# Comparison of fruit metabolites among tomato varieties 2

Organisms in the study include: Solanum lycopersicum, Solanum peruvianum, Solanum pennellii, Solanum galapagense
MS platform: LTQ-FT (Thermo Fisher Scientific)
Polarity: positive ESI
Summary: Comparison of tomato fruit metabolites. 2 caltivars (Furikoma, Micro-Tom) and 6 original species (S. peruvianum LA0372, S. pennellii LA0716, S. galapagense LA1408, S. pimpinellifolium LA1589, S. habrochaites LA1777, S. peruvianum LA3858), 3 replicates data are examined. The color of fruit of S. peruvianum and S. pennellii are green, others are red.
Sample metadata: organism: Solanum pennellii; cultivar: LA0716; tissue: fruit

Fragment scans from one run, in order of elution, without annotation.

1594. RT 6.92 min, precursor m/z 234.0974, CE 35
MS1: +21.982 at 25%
Low abundance (0-5%):
170.1947
Less abundant (5-30%):
188.2012,206.0869,216.0653
Abundant (30-100%):
163.0835

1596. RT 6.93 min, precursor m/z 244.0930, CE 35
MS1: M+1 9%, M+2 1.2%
Abundant (30-100%):
112.0983

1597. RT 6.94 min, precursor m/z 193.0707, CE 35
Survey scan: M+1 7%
Less abundant (5-30%):
165.0063,170.1402,175.0441
Abundant (30-100%):
146.9046,176.0928

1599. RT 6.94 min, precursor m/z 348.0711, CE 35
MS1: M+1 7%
Less abundant (5-30%):
119.1064
Abundant (30-100%):
136.0988

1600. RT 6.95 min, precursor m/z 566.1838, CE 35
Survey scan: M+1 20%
Less abundant (5-30%):
321.9489,363.2013,368.3595,382.2192,434.2437,461.4644,490.9048,530.9144
Abundant (30-100%):
548.2390,549.2542

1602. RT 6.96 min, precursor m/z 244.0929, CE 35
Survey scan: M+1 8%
Abundant (30-100%):
112.0955

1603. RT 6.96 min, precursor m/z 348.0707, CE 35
Low abundance (0-5%):
119.0166
Abundant (30-100%):
136.0607

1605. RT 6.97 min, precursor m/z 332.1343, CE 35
Less abundant (5-30%):
152.0857,170.0858
Abundant (30-100%):
314.1525

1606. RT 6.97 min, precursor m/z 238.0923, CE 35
Abundant (30-100%):
220.0961

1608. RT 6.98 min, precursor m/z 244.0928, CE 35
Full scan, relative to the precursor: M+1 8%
Abundant (30-100%):
112.0559

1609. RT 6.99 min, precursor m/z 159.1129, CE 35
Low abundance (0-5%):
101.0893,115.0380
Less abundant (5-30%):
113.1469,116.1267,117.1135,131.0280,142.0768
Abundant (30-100%):
141.0728,150.1283

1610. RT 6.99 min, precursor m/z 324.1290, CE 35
Low abundance (0-5%):
207.0906
Less abundant (5-30%):
306.1054
Abundant (30-100%):
268.1760
